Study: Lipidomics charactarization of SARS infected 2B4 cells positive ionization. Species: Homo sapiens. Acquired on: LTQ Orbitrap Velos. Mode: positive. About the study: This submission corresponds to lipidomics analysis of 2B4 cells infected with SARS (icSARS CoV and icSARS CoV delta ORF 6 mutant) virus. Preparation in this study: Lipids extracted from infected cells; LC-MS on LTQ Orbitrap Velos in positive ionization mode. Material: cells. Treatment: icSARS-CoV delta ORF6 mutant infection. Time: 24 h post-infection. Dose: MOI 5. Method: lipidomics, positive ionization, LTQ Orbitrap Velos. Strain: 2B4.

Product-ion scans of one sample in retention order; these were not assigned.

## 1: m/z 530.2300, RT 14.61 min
291.218 46
335.248 58
388.230 58
389.246 170
403.212 122
404.230 63
469.126 70
512.543 100
513.236 999
521.125 659
521.908 139

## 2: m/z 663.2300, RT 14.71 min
149.022 999
150.025 419
151.027 117
193.048 642
194.051 341
195.053 112
199.074 229
200.077 129
201.080 45
217.084 213
218.087 168
219.090 66
235.095 122
236.098 75
261.110 49
341.063 80
342.066 87
343.069 68
359.073 99
360.076 105
361.079 110
401.119 81
402.123 123
403.126 154
428.138 68
429.141 100
577.158 81
663.227 71

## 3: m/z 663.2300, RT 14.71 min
148.960 50
192.969 92
193.960 55
235.019 74
236.039 61
342.040 72
343.036 46
427.081 45
428.114 85
429.109 104
551.327 48
575.269 89
576.174 339
577.168 999
607.382 398
619.414 48
628.493 78
645.376 128

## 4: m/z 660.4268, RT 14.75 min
133.085 70
149.022 999
193.048 498
199.074 190
217.084 280
235.094 80
247.204 72
261.110 68
291.230 40
297.037 59
341.063 180
359.073 126
401.119 129
427.135 64

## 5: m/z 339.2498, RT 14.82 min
227.139 191
265.188 81
269.099 999
283.131 220
293.277 75
303.235 443
321.255 821
322.302 55

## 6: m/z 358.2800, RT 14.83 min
191.064 226
227.083 163
228.084 500
229.080 664
340.413 132
341.211 999

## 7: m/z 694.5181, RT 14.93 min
480.294 45
495.541 63
509.477 165
545.193 84
553.591 78
582.262 69
583.305 148
588.378 108
603.508 51
631.358 92
638.484 61
641.426 126
648.384 121
649.375 105
650.476 73
658.361 66
659.480 326
663.425 91
664.267 60
665.158 122
676.416 618
677.426 999
685.475 48
686.257 68

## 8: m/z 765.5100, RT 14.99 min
705.508 999
730.496 243
748.517 841

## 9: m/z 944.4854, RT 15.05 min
493.257 66
623.363 47
759.410 83
777.399 113
909.460 134
927.471 999

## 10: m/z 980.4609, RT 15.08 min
227.007 150
493.218 999
511.205 543
737.357 58
777.414 693
795.358 727
962.440 67
963.525 231

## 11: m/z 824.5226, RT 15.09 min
235.065 168
247.164 48
279.077 67
291.198 193
335.219 103
681.383 46
763.593 94
764.567 369
806.643 97
807.577 999

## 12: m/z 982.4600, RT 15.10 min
229.061 54
493.249 951
494.314 329
495.333 187
511.351 67
512.294 93
513.221 516
737.450 65
777.436 616
778.589 179
779.498 240
796.417 124
797.428 999
810.348 52
895.418 61
896.351 370
946.754 41
947.650 47
964.558 95
965.560 254
